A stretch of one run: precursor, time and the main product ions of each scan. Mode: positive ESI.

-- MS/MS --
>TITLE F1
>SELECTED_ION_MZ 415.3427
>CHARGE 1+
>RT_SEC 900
171.0141(100)|155.0192(22)|197.0662(21)|153.0036(12)|181.0712(3)|137.0087(3)|
194.0300(3)|179.0555(2)

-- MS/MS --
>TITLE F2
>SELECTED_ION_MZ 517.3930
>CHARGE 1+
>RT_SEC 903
229.0017(100)|214.9861(53)|213.0069(40)|247.0122(33)|197.0115(26)|232.9966(22)|
517.3904(16)|198.9916(15)|257.0336(15)|225.0430(13)|241.0378(12)|239.0594(12)|
255.0531(12)|248.9908(8)|230.9803(7)|231.0174(5)|275.0423(4)|471.2966(4)|
217.0018(4)|210.9914(4)|252.0169(3)|259.0488(3)

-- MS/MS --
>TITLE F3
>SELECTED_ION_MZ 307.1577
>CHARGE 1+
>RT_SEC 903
229.0018(100)|214.9856(52)|213.0064(43)|197.0122(34)|247.0119(31)|232.9964(23)|
198.9909(22)|257.0333(22)|225.0435(20)|239.0601(17)|241.0370(16)|255.0532(10)|
248.9910(8)|307.1559(8)|275.0437(8)|119.0385(6)|290.7616(6)

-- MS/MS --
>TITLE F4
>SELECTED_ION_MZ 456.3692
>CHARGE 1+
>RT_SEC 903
171.0142(100)|197.0663(34)|155.0193(21)|153.0035(13)|179.0561(4)|181.0715(4)|
217.9617(3)|433.3529(3)|137.0091(3)|194.0303(3)|391.3046(3)

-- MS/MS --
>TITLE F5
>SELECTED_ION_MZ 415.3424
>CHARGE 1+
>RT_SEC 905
171.0141(100)|155.0191(21)|197.0662(20)|153.0036(12)|194.0302(3)|179.0556(3)|
137.0089(3)|181.0710(2)

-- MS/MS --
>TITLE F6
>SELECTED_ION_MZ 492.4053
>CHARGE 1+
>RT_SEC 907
74.0971(100)|229.0015(11)|57.0706(10)|230.0017(8)

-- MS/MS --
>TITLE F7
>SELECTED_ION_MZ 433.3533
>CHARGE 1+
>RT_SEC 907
171.0142(100)|197.0662(35)|155.0194(18)|153.0035(10)|71.0861(6)|433.3507(5)|
179.0554(5)|57.0706(5)|85.1017(4)|181.0715(3)|391.3051(3)|194.0302(3)|
74.0972(3)|137.0089(2)|149.0239(2)

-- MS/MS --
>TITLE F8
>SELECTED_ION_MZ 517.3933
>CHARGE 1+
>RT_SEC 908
229.0016(100)|214.9862(56)|213.0068(46)|247.0122(32)|197.0116(31)|232.9962(25)|
198.9909(20)|517.3928(20)|257.0328(17)|225.0430(13)|239.0587(13)|255.0539(12)|
241.0377(11)|248.9913(7)|230.9806(7)|217.0015(5)|231.0180(5)|275.0431(4)|
196.9768(3)|471.3019(3)|210.9908(3)|194.9960(3)

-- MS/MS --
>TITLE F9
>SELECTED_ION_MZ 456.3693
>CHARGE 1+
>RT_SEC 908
171.0141(100)|197.0662(34)|155.0192(22)|153.0036(15)|179.0557(5)|433.3514(4)|
137.0087(3)|181.0712(3)|391.3069(2)

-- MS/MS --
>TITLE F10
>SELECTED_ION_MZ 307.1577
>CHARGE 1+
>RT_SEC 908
229.0019(100)|214.9860(45)|247.0112(32)|213.0063(31)|197.0122(25)|198.9906(24)|
257.0319(21)|232.9968(19)|225.0432(16)|255.0533(16)|307.1562(15)|241.0379(13)|
239.0575(7)|283.0865(7)|231.0169(7)|248.9910(6)|84.0815(6)|101.9169(6)|
121.1119(5)

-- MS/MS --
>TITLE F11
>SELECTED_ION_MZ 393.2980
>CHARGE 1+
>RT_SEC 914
393.2984(100)|217.8589(24)|303.3253(8)|281.1719(6)|253.7488(5)|82.8726(5)|
251.0768(4)|194.8104(4)|72.0833(4)|61.9607(3)

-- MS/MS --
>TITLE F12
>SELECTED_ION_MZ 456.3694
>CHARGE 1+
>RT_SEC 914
171.0142(100)|197.0664(36)|155.0194(20)|153.0037(15)|217.9631(8)|181.0717(4)|
179.0559(4)|391.3076(3)|194.0303(3)|433.3549(3)|303.3271(3)|73.0293(2)

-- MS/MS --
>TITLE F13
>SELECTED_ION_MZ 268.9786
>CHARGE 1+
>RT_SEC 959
268.9782(100)|224.2637(3)|266.9999(3)|150.9069(2)

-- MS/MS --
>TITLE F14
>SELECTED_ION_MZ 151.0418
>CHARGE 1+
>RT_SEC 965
151.0410(100)|81.0704(76)|50.9804(55)|64.9796(49)

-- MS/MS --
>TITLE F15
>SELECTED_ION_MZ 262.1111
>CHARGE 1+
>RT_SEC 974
239.0953(100)|91.0579(49)|73.0475(30)|221.0835(8)

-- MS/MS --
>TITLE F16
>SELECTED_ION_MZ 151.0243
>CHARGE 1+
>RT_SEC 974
151.0251(100)|128.0196(85)|81.0703(75)|146.0299(74)|95.0861(70)|109.1014(65)|
109.0658(63)|67.0550(60)|123.0810(56)|93.0549(52)

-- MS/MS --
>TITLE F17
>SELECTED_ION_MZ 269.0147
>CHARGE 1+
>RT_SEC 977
266.9987(100)|91.0577(47)|254.9617(42)|205.1041(25)|73.0473(25)|216.9415(24)|
85.1028(23)|82.9456(21)|68.0621(21)|78.9021(20)

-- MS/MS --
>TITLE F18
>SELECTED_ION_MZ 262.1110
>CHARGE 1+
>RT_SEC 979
239.0950(100)|91.0579(63)|73.0475(37)|221.0850(11)|239.1211(8)|114.0737(5)|
164.0199(4)|86.0547(4)|178.1577(4)|157.0682(4)

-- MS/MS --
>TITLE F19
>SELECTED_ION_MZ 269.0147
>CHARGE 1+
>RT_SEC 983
266.9983(100)|91.0576(61)|156.9483(46)|73.0473(39)|254.9614(33)|230.9996(29)|
62.9822(27)|75.0439(23)|258.2042(21)|163.0902(20)|79.9333(18)

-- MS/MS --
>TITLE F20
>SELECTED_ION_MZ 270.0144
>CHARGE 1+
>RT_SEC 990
267.9991(100)|180.1054(60)

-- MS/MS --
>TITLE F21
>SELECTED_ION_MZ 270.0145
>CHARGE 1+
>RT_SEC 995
219.9930(100)|267.9981(43)|193.8539(28)|132.0016(26)

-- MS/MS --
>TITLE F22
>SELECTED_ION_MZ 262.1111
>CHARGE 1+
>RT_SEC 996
239.0955(100)|91.0579(64)|73.0474(38)|221.0856(12)|134.8991(5)|119.0549(4)|
216.8318(4)

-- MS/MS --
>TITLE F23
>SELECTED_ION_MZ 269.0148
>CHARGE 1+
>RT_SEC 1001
91.0574(100)|266.9991(87)|254.9613(55)|73.0474(50)|178.2195(45)|52.0005(36)

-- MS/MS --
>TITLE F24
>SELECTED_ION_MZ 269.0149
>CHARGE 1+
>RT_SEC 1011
266.9989(100)|246.0288(96)|73.0474(72)|91.0577(64)|67.0547(51)|177.0898(50)|
254.9590(49)|81.0702(38)|95.0858(37)|121.0642(37)|253.9529(35)|137.0575(34)|
107.0859(34)|83.0498(33)|102.1346(31)|176.9838(31)|196.9502(30)|65.0833(27)|
169.8991(27)|78.9677(27)

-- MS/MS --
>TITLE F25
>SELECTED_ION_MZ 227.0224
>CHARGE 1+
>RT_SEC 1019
86.0971(100)|87.5189(68)|71.4523(68)|224.2311(59)|130.3707(55)

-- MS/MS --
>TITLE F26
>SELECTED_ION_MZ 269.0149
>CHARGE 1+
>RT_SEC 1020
266.9986(100)|254.9627(64)|91.0578(33)|73.0473(33)|224.2374(26)|230.9990(24)|
127.0527(19)

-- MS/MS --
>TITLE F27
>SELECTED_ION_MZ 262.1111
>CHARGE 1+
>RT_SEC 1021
239.0952(100)|91.0579(53)|73.0474(29)|221.0856(9)|224.2337(8)

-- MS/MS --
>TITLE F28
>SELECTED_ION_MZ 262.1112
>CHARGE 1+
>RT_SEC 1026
239.0952(100)|91.0579(53)|73.0474(31)|221.0853(10)|220.8460(8)|221.2762(4)|
54.9152(4)

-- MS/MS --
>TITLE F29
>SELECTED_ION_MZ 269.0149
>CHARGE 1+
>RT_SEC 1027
91.0578(100)|266.9990(89)|254.9619(70)|230.9986(59)|73.0475(54)|119.8686(44)|
201.9789(44)|168.8389(41)|132.1026(40)|66.9135(40)

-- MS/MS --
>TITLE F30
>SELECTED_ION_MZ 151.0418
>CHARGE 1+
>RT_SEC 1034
151.0413(100)|95.0858(73)|93.0546(70)|81.0708(46)|83.9243(43)|141.8226(39)

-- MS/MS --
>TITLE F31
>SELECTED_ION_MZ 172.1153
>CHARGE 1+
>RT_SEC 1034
172.1154(100)|91.0579(51)|73.0475(36)|89.0715(4)|80.0687(3)|129.1360(3)

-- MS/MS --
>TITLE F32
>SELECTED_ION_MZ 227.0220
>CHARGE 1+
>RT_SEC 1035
227.0188(100)|140.0356(86)|59.9134(77)

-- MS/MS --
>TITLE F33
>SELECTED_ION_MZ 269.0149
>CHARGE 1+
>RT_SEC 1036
266.9989(100)|254.9629(43)|73.0474(41)|221.0642(39)|221.0867(37)|91.0574(37)|
211.7870(18)

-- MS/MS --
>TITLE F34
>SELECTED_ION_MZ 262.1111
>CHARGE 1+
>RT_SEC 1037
239.0952(100)|91.0580(70)|73.0475(49)|220.8402(12)|221.0853(10)|83.8865(4)|
103.9155(4)|54.9876(4)

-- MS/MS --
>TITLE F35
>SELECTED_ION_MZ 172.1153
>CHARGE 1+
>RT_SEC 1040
172.1154(100)|91.0579(44)|73.0476(30)|89.0716(3)|72.0452(3)|114.0743(2)|
168.8551(2)|93.0361(2)|69.0628(2)

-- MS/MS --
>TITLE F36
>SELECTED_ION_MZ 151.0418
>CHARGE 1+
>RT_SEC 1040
151.0412(100)|91.0578(76)|93.0547(52)|67.0547(31)

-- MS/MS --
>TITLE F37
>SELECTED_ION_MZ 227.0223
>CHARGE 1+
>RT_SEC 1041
194.9767(100)|81.1148(83)|76.0365(83)|52.9519(81)

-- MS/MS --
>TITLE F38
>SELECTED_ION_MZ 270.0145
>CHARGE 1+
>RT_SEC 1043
267.9987(100)|224.2307(73)|54.0162(43)

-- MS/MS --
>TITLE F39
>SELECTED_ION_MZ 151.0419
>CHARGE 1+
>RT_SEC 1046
151.0422(100)|95.0861(61)|63.3581(52)|85.1500(49)|139.4099(47)|104.5734(47)|
50.1822(44)

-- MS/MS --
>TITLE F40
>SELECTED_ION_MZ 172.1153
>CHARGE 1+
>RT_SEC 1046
172.1154(100)|91.0580(47)|73.0475(33)|72.0450(3)|89.0715(2)

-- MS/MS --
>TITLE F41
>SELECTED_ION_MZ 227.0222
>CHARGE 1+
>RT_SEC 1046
181.1691(100)|154.0897(94)|58.0608(81)

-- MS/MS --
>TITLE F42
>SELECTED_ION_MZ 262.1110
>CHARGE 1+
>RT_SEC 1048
239.0951(100)|91.0579(78)|73.0475(59)|221.0847(9)|142.1513(4)

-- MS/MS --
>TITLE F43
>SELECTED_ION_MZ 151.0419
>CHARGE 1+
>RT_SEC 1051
151.0410(100)|95.0859(51)|73.0474(45)|91.0579(37)|75.0268(37)|93.0372(34)|
93.0546(31)|109.0648(27)|81.0705(22)

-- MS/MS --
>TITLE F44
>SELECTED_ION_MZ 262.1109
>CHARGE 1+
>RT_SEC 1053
239.0952(100)|91.0579(64)|73.0474(44)|221.0856(10)

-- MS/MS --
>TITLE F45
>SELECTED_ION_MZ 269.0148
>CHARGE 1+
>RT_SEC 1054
266.9986(100)|91.0576(52)|254.9623(43)|73.0473(32)|253.9558(22)|75.0439(21)|
226.8994(13)|229.0018(12)|230.9954(12)|56.0820(12)|101.0490(12)|250.2876(12)

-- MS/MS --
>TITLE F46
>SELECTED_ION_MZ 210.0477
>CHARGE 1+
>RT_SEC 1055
210.0483(100)|91.0577(54)|92.0571(42)|93.0546(36)|73.0472(34)|75.0442(24)|
193.9808(22)|74.0469(21)|134.0903(19)

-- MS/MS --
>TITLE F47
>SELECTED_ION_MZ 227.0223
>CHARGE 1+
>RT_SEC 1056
72.2786(100)|66.7672(85)|58.0911(84)

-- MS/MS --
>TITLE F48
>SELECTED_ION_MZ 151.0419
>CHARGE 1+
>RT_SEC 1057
93.0548(100)|151.0421(99)|91.0583(58)|109.1018(58)|75.0442(52)|81.0705(49)|
100.9362(44)|73.0472(40)|93.0372(40)|105.0701(37)

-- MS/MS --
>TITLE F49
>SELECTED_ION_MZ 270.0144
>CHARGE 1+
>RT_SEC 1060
267.9984(100)|219.9836(94)|124.0428(46)

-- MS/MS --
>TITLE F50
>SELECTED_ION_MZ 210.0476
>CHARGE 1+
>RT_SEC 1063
210.0502(100)|93.0551(80)|91.0581(78)|75.0448(48)|92.0570(46)|87.9448(30)

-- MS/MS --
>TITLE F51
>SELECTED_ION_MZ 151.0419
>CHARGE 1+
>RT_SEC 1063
95.0863(100)|151.0417(63)|91.0577(54)

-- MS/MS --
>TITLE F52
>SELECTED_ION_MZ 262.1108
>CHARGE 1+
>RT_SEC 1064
239.0952(100)|91.0580(71)|73.0475(34)|219.7672(13)|221.0840(12)|239.8127(4)|
242.9760(4)|103.9753(4)

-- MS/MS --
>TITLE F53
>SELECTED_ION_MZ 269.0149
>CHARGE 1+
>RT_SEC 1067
224.2280(100)|255.9609(68)|162.1577(55)

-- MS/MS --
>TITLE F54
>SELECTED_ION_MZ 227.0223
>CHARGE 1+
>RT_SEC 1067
221.4084(100)|126.6121(66)|209.6299(61)|187.5758(55)|123.0158(55)|144.5426(53)|
126.6019(52)|111.8686(49)

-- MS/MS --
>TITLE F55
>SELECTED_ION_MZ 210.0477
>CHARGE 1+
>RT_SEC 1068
210.0495(100)|93.0549(95)|91.0580(80)|205.0665(60)|104.9453(59)|73.0473(55)|
60.0201(50)|130.0105(49)

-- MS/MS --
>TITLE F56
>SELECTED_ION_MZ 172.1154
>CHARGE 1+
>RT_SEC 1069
172.1154(100)|91.0579(39)|73.0476(19)|89.0713(3)|93.0372(2)|136.9855(2)

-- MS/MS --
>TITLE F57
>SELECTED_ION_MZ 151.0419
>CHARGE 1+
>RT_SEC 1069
151.0419(100)|124.6662(95)|85.2721(87)|95.0640(85)|59.8323(76)|132.2630(74)

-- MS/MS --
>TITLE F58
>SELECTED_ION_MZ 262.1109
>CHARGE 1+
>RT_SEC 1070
239.0952(100)|91.0579(67)|73.0476(32)|221.0852(11)|220.8320(11)|115.0415(4)|
85.1220(3)|182.2125(3)|135.1303(3)

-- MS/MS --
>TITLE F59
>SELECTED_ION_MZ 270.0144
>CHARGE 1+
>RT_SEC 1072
267.9988(100)|224.2438(95)|59.0732(66)|224.2210(65)|71.9364(59)|185.1096(58)

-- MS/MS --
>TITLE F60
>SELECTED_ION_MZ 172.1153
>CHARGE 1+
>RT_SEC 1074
172.1154(100)|91.0580(39)|73.0475(22)|89.0714(2)|90.0744(2)|158.8809(2)

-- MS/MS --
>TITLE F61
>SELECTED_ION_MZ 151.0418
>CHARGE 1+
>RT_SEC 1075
151.0418(100)|93.0542(48)|95.0864(43)|91.0577(40)|93.0374(36)|57.8887(30)|
133.0729(29)|51.9337(29)

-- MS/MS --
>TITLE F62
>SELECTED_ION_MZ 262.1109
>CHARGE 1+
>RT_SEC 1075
239.0951(100)|91.0580(43)|73.0476(23)|221.0845(12)|220.8373(9)|220.8146(6)|
152.1586(4)|245.9695(3)

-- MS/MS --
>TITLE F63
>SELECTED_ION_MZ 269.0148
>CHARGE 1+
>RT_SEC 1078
266.9994(100)|91.0574(38)|254.9622(30)|73.0474(19)|253.9528(18)|242.9435(15)|
178.0654(13)|177.1355(13)|168.2158(13)

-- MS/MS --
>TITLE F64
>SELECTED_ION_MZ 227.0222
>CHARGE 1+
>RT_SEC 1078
218.6459(100)|218.6727(47)|113.1940(36)|161.3954(36)|99.6489(31)|95.2071(28)|
66.4022(27)|72.9343(25)

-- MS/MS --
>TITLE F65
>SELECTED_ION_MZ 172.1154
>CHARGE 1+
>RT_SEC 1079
172.1153(100)|91.0580(62)|73.0475(37)|89.0714(3)|72.0448(2)

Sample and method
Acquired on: Q Exactive HF
Study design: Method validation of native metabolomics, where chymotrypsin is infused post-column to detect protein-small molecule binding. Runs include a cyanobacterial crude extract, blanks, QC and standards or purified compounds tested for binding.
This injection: method: native setup; run type: pooled QC
Project: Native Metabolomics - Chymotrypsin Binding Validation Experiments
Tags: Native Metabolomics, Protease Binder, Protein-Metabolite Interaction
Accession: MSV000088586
